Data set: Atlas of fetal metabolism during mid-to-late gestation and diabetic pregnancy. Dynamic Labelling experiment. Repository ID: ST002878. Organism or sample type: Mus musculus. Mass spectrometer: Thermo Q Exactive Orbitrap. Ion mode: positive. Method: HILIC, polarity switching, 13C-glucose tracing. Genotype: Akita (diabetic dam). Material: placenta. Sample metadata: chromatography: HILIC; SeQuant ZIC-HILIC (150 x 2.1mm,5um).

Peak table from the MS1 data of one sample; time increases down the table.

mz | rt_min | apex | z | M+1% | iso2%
790.7225 | 7.62 | 1.8e4 | - | - | -
856.3669 | 7.62 | 1.4e4 | - | - | -
482.1956 | 7.62 | 1.4e4 | - | - | -
113.1091 | 7.62 | 1.4e4 | - | - | -
433.1148 | 7.62 | 1.1e4 | - | - | -
100.0758 | 7.67 | 8.0e4 | - | - | -
101.0598 | 7.67 | 6.9e4 | - | - | -
205.0813 | 7.67 | 4.7e4 | - | - | -
504.1777 | 7.67 | 3.7e4 | - | - | -
133.0604 | 7.67 | 3.2e4 | - | - | -
238.0910 | 7.67 | 3.0e4 | - | - | -
338.1806 | 7.67 | 2.5e4 | - | - | -
268.0285 | 7.67 | 2.4e4 | - | - | -
378.0676 | 7.67 | 2.1e4 | - | - | -
239.9819 | 7.67 | 1.8e4 | - | - | -
164.0911 | 7.67 | 1.7e4 | - | - | -
310.1119 | 7.67 | 1.6e4 | - | - | -
673.3479 | 7.67 | 1.6e4 | - | - | -
131.0812 | 7.67 | 1.2e4 | - | - | -
380.1023 | 7.67 | 1.0e4 | - | - | -
114.1187 | 7.67 | 9.4e3 | - | - | -
445.1629 | 7.73 | 5.9e4 | - | - | -
216.9838 | 7.73 | 5.6e4 | - | - | -
214.0579 | 7.73 | 5.1e4 | - | - | -
298.1002 | 7.73 | 3.5e4 | - | - | -
140.0103 | 7.73 | 3.1e4 | - | - | -
272.1706 | 7.73 | 2.8e4 | - | - | -
161.1281 | 7.73 | 2.1e4 | - | - | -
238.9656 | 7.73 | 1.7e4 | - | - | -
409.1710 | 7.73 | 1.3e4 | - | - | -
856.7000 | 7.73 | 1.0e4 | - | - | -
235.0796 | 7.78 | 6.2e4 | - | - | -
582.0584 | 7.78 | 4.3e4 | - | - | -
115.0866 | 7.78 | 3.3e4 | - | - | -
212.0069 | 7.78 | 3.0e4 | - | - | -
274.9890 | 7.78 | 2.7e4 | - | - | -
144.9270 | 7.78 | 2.4e4 | - | - | -
114.0549 | 7.78 | 2.4e4 | - | - | -
361.1815 | 7.78 | 2.0e4 | - | - | -
255.0635 | 7.78 | 1.8e4 | - | - | -
234.9167 | 7.78 | 1.3e4 | - | - | -
144.9926 | 7.78 | 1.3e4 | - | - | -
145.0603 | 7.78 | 1.2e4 | - | - | -
168.9457 | 7.78 | 1.1e4 | - | - | -
141.0654 | 7.78 | 1.1e4 | - | - | -
133.0968 | 7.78 | 9.6e3 | - | - | -
511.0943 | 7.84 | 5.3e4 | 1 | 19 | -
193.0939 | 7.84 | 4.6e4 | - | - | -
135.0219 | 7.84 | 2.6e4 | - | - | -
363.1349 | 7.84 | 2.5e4 | - | - | -
533.0761 | 7.84 | 2.3e4 | - | - | -
270.0996 | 7.84 | 2.0e4 | - | - | -
308.0628 | 7.84 | 1.5e4 | - | - | -
175.1073 | 7.84 | 1.5e4 | - | - | -
116.1434 | 7.84 | 1.4e4 | - | - | -
209.0680 | 7.84 | 1.4e4 | - | - | -
431.0709 | 7.84 | 1.3e4 | - | - | -
264.0385 | 7.84 | 1.3e4 | - | - | -
245.0602 | 7.84 | 1.1e4 | - | - | -
548.1689 | 7.84 | 1.1e4 | - | - | -
153.0454 | 7.84 | 9.6e3 | - | - | -
856.6136 | 7.84 | 9.2e3 | - | - | -
256.2624 | 7.84 | 8.4e3 | - | - | -
214.0136 | 7.89 | 7.4e4 | - | - | -
369.0053 | 7.89 | 6.1e4 | - | - | -
276.1655 | 7.89 | 6.0e4 | - | - | -
278.1236 | 7.89 | 5.3e4 | - | - | -
304.0989 | 7.89 | 3.7e4 | - | - | -
282.1172 | 7.89 | 3.5e4 | - | - | -
306.0472 | 7.89 | 3.2e4 | - | - | -
390.9872 | 7.89 | 2.3e4 | - | - | -
184.9790 | 7.89 | 2.2e4 | - | - | -
671.0580 | 7.89 | 2.2e4 | - | - | -
227.0650 | 7.89 | 2.0e4 | - | - | -
112.1088 | 7.89 | 1.5e4 | - | - | -
113.0345 | 7.89 | 1.5e4 | - | - | -
260.0519 | 7.89 | 1.4e4 | - | - | -
339.0687 | 7.89 | 1.2e4 | - | - | -
372.1383 | 7.89 | 1.2e4 | - | - | -
203.1130 | 7.89 | 1.1e4 | - | - | -
137.0957 | 7.89 | 6.3e3 | - | - | -
374.1194 | 7.89 | 6.3e3 | - | - | -
136.0478 | 7.95 | 5.4e4 | - | - | -
134.0808 | 7.95 | 4.4e4 | - | - | -
234.0241 | 7.95 | 4.0e4 | - | - | -
237.9956 | 7.95 | 3.5e4 | - | - | -
263.0727 | 7.95 | 2.9e4 | - | - | -
100.0506 | 7.95 | 2.9e4 | - | - | -
284.0519 | 7.95 | 2.7e4 | - | - | -
189.0974 | 7.95 | 2.6e4 | - | - | -
235.1640 | 7.95 | 2.2e4 | - | - | -
161.1360 | 7.95 | 2.2e4 | - | - | -
112.1160 | 7.95 | 2.0e4 | - | - | -
269.0758 | 7.95 | 1.9e4 | - | - | -
283.2814 | 7.95 | 1.8e4 | - | - | -
171.0047 | 7.95 | 1.8e4 | - | - | -
280.2623 | 7.95 | 1.6e4 | - | - | -
73.0401 | 7.95 | 1.6e4 | - | - | -
450.1259 | 7.95 | 1.5e4 | - | - | -
192.9867 | 7.95 | 1.3e4 | - | - | -
